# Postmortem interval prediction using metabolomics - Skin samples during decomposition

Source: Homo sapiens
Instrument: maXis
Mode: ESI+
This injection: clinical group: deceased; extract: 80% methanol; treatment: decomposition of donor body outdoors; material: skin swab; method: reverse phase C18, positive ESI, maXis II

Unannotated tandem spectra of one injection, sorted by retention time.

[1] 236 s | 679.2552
```text
365.134[999]
337.105[901]
366.142[192]
337.046[172]
338.066[143]
338.104[125]
363.141[117]
365.200[117]
366.063[115]
366.110[107]
281.095[88]
179.073[84]
309.164[77]
266.783[75]
287.083[74]
311.119[74]
472.212[74]
447.222[73]
546.157[73]
81.016[70]
169.021[70]
367.192[69]
312.687[68]
233.122[67]
282.066[67]
445.204[67]
349.170[65]
345.069[64]
```

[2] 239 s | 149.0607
```text
149.063[999]
105.030[160]
```

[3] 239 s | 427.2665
```text
427.270[999]
209.126[128]
373.213[90]
397.077[90]
143.111[87]
409.307[87]
425.178[86]
133.076[83]
163.154[83]
175.098[83]
393.217[82]
99.085[81]
324.685[80]
411.219[80]
358.132[76]
183.092[75]
171.096[72]
425.238[71]
233.158[69]
200.024[67]
269.169[67]
214.103[65]
101.048[64]
316.219[64]
289.045[63]
183.131[61]
226.083[60]
252.197[60]
```

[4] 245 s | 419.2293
```text
231.118[999]
401.215[984]
227.122[924]
245.140[737]
213.111[542]
171.109[303]
175.091[299]
99.049[296]
261.088[296]
383.219[288]
261.123[284]
211.055[262]
401.159[262]
345.079[236]
107.043[232]
193.117[232]
227.159[232]
417.314[228]
263.151[225]
163.044[206]
247.133[198]
181.050[195]
243.108[195]
264.120[195]
402.207[195]
179.073[187]
226.108[187]
295.173[183]
```

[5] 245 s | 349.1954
```text
349.198[999]
347.172[198]
163.078[108]
151.097[95]
293.227[95]
329.065[92]
161.071[87]
181.110[78]
133.066[77]
151.118[77]
168.062[77]
331.198[76]
289.225[73]
333.182[73]
213.034[72]
218.159[72]
155.106[71]
225.193[70]
329.214[67]
179.134[66]
183.098[66]
221.125[66]
127.081[65]
175.102[65]
207.119[65]
333.213[65]
347.206[65]
87.064[64]
```

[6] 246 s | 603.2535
```text
365.136[999]
261.106[325]
366.145[210]
365.075[78]
363.171[76]
367.151[71]
262.116[60]
365.189[52]
367.202[47]
365.036[45]
367.117[41]
366.075[40]
278.181[39]
289.160[39]
601.306[35]
107.077[34]
364.174[33]
161.098[32]
394.194[32]
```

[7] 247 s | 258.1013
```text
215.021[999]
163.076[737]
197.009[496]
105.036[328]
240.127[314]
209.071[312]
117.094[303]
179.004[276]
164.081[265]
106.029[184]
240.203[184]
197.086[182]
165.085[162]
162.968[153]
216.025[144]
153.097[141]
186.062[141]
106.040[137]
159.116[135]
223.171[135]
189.020[121]
209.016[121]
212.199[117]
167.109[112]
239.128[112]
235.013[99]
155.050[97]
211.180[97]
```

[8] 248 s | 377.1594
```text
258.099[999]
295.074[264]
105.035[200]
209.114[186]
149.062[183]
221.139[168]
160.994[166]
375.243[161]
295.025[155]
341.217[137]
313.089[129]
261.128[122]
175.084[121]
259.097[119]
200.018[111]
227.063[109]
375.168[103]
319.109[99]
96.092[96]
281.153[95]
143.075[93]
174.123[93]
300.327[93]
267.195[90]
272.159[85]
167.101[83]
295.189[83]
150.061[81]
```

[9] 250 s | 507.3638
```text
505.269[999]
295.238[356]
127.073[332]
295.209[302]
119.089[299]
369.206[269]
127.155[254]
277.214[239]
153.166[233]
489.334[227]
126.107[221]
249.229[218]
91.052[215]
489.259[215]
223.168[209]
341.253[209]
491.302[209]
275.197[203]
99.079[194]
409.226[194]
218.049[191]
227.117[191]
291.149[191]
471.218[188]
165.057[182]
249.105[182]
375.254[180]
489.377[180]
```

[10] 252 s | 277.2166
```text
233.132[999]
99.078[490]
95.085[466]
129.060[440]
149.026[428]
234.140[403]
155.083[397]
111.086[379]
185.141[372]
91.052[366]
223.113[366]
204.077[347]
231.084[347]
259.210[347]
107.057[335]
189.124[323]
193.113[316]
113.101[304]
171.119[298]
105.068[292]
153.061[279]
203.095[279]
217.146[279]
171.142[267]
177.128[242]
231.223[223]
135.086[205]
192.089[205]
```

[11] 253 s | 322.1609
```text
163.074[999]
97.101[279]
109.056[263]
267.088[239]
289.230[235]
137.090[231]
165.079[231]
283.224[231]
192.082[223]
265.264[223]
122.032[219]
245.152[215]
211.111[211]
239.084[211]
305.198[211]
141.085[207]
237.160[207]
175.116[203]
301.089[191]
303.220[183]
199.062[179]
307.139[179]
164.066[175]
177.083[171]
203.106[167]
288.047[167]
239.105[163]
233.151[159]
```

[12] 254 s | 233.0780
```text
233.075[999]
173.110[69]
225.024[59]
178.134[58]
207.047[45]
147.123[41]
176.091[41]
214.133[20]
```

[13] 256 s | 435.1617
```text
435.159[999]
245.137[644]
433.245[463]
415.240[307]
227.120[251]
189.111[208]
171.099[200]
317.156[151]
433.189[126]
377.176[123]
125.095[121]
226.082[119]
228.142[119]
397.218[116]
246.141[115]
331.113[103]
247.138[97]
239.168[96]
358.279[96]
208.067[95]
165.050[93]
235.124[92]
259.131[92]
245.050[90]
262.100[89]
265.128[88]
235.096[86]
416.243[86]
```

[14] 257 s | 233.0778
```text
197.011[999]
135.141[425]
199.167[312]
157.055[287]
```

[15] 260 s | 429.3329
```text
227.116[999]
415.159[822]
415.234[803]
148.059[740]
269.141[531]
227.134[500]
173.082[462]
409.247[443]
427.218[418]
245.129[380]
111.078[373]
127.111[367]
365.156[367]
375.191[360]
397.226[360]
137.096[354]
239.109[354]
296.266[354]
193.135[348]
283.184[342]
259.129[335]
393.265[335]
130.045[329]
133.016[329]
413.214[329]
272.175[323]
203.108[316]
411.264[316]
```

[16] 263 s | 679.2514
```text
365.134[999]
337.104[643]
366.130[164]
367.201[159]
338.110[133]
351.219[132]
363.173[95]
353.202[81]
353.233[70]
157.088[67]
165.132[57]
337.045[57]
172.119[54]
337.203[52]
352.214[52]
417.199[52]
447.209[51]
111.085[51]
230.082[50]
504.203[50]
201.116[49]
143.076[47]
349.191[47]
482.161[47]
317.174[42]
347.217[42]
452.216[42]
492.248[41]
```

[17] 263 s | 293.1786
```text
293.174[999]
275.157[955]
95.067[710]
123.079[701]
233.108[640]
243.156[613]
121.061[596]
137.107[596]
223.139[587]
291.200[587]
276.211[570]
97.068[561]
184.123[561]
277.181[561]
189.103[552]
210.146[526]
167.098[508]
153.053[482]
171.084[482]
171.122[473]
274.175[464]
241.154[456]
247.116[456]
125.097[447]
141.070[447]
243.102[447]
274.143[438]
215.173[421]
```

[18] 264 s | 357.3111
```text
357.313[999]
340.286[227]
189.067[188]
111.121[150]
355.237[134]
167.067[131]
213.112[129]
91.055[120]
163.076[118]
153.071[116]
210.144[111]
239.107[111]
337.225[111]
355.171[111]
315.091[104]
266.262[100]
339.193[100]
97.100[98]
183.111[97]
170.123[95]
247.248[95]
99.043[93]
249.147[93]
125.087[90]
179.085[90]
143.110[88]
172.162[88]
209.079[88]
```

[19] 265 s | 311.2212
```text
311.217[999]
295.191[814]
293.196[648]
293.217[515]
209.120[473]
277.221[429]
293.172[359]
275.191[317]
295.237[278]
113.100[258]
231.192[219]
139.120[211]
196.136[211]
211.127[208]
149.061[205]
251.129[205]
211.066[195]
292.208[195]
161.093[187]
257.187[185]
192.112[182]
173.114[180]
175.102[180]
243.212[180]
99.048[169]
151.098[169]
85.065[166]
137.137[164]
```

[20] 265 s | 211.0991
```text
149.062[999]
105.035[378]
193.104[129]
81.076[116]
138.098[113]
150.069[105]
95.053[98]
107.056[96]
195.064[96]
195.085[91]
194.126[80]
193.126[51]
195.136[51]
```

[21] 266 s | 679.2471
```text
365.137[999]
337.101[388]
351.218[302]
366.143[173]
338.117[96]
353.225[76]
385.191[67]
352.207[56]
337.202[55]
365.186[55]
349.174[54]
337.156[52]
285.088[49]
351.165[48]
219.023[46]
345.249[45]
205.124[44]
206.113[42]
363.176[42]
296.220[41]
361.174[40]
677.385[40]
367.019[39]
159.121[38]
238.132[38]
247.088[38]
334.160[38]
186.188[37]
```

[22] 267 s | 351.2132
```text
351.210[999]
333.191[113]
107.084[107]
349.177[107]
314.177[86]
349.201[83]
151.097[79]
143.089[74]
195.172[73]
105.027[70]
211.127[66]
125.090[65]
333.255[65]
179.085[62]
283.113[62]
123.080[59]
139.098[59]
247.177[59]
251.007[56]
295.041[56]
185.057[55]
193.140[51]
206.127[51]
321.212[51]
335.181[51]
341.118[51]
211.038[50]
332.249[50]
```

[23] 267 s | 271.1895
```text
271.188[999]
119.033[122]
127.098[121]
247.032[121]
151.062[119]
145.046[104]
177.094[98]
249.059[92]
149.136[75]
252.199[74]
114.055[72]
267.085[57]
119.854[55]
```

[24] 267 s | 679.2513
```text
365.131[999]
337.105[686]
351.212[379]
366.137[195]
365.076[148]
353.230[134]
352.217[88]
366.200[83]
338.103[82]
335.170[77]
365.193[69]
246.157[69]
365.036[65]
677.243[65]
125.062[63]
318.173[63]
367.215[63]
366.064[61]
349.191[59]
367.187[57]
677.406[55]
247.084[54]
365.989[54]
231.110[52]
383.269[52]
311.228[50]
340.134[50]
391.253[50]
```

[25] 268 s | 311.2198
```text
311.216[999]
293.218[939]
293.166[541]
294.209[398]
291.194[366]
295.219[329]
275.192[299]
209.118[280]
167.102[210]
211.121[195]
183.095[183]
271.145[183]
189.094[176]
195.134[176]
95.053[173]
169.123[173]
267.056[168]
277.185[168]
294.077[168]
193.123[163]
292.198[161]
309.193[161]
95.079[148]
139.118[148]
155.106[148]
157.088[146]
227.098[143]
227.152[141]
```

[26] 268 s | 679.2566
```text
365.138[999]
337.102[422]
353.223[130]
365.195[119]
351.217[74]
338.105[64]
366.127[60]
227.136[54]
403.208[54]
338.074[53]
677.393[50]
662.375[49]
243.132[47]
333.161[47]
349.166[46]
363.172[46]
303.156[46]
365.038[46]
330.202[45]
275.122[44]
366.207[44]
195.129[43]
295.186[43]
353.185[43]
367.086[43]
183.106[42]
248.143[42]
367.126[42]
```

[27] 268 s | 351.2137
```text
349.200[999]
331.204[564]
279.180[532]
333.301[473]
212.159[428]
243.061[396]
259.212[383]
151.095[376]
269.074[376]
143.086[350]
233.143[344]
330.895[344]
283.183[337]
123.043[324]
235.088[318]
291.142[311]
161.135[305]
287.107[305]
315.201[272]
171.123[266]
220.140[266]
190.084[259]
291.180[253]
313.176[253]
293.172[246]
214.073[240]
317.174[240]
217.036[234]
```

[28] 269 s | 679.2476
```text
365.136[999]
337.101[406]
366.139[213]
338.117[106]
365.198[59]
338.092[50]
367.197[48]
353.230[44]
677.383[40]
351.210[38]
291.151[34]
298.162[33]
93.071[32]
663.350[31]
250.139[30]
```

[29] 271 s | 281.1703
```text
281.167[999]
153.129[193]
263.219[175]
133.090[171]
165.070[157]
203.031[146]
262.114[137]
129.050[131]
99.990[124]
137.103[124]
200.779[124]
265.167[124]
135.108[120]
125.098[111]
193.171[109]
227.182[109]
221.117[106]
225.092[102]
263.155[93]
279.211[93]
205.156[89]
165.120[86]
228.094[86]
181.042[84]
247.077[82]
268.049[77]
247.242[73]
211.079[71]
```

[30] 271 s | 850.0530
```text
808.007[999]
850.060[460]
809.014[398]
808.979[351]
675.967[220]
807.886[220]
543.948[175]
247.929[163]
180.111[148]
565.252[139]
256.000[128]
451.956[128]
227.115[124]
151.075[118]
119.079[116]
317.921[116]
123.066[114]
533.315[114]
695.942[112]
384.236[111]
693.997[111]
598.277[109]
175.097[106]
215.171[106]
282.935[106]
125.086[102]
655.965[102]
155.986[101]
```
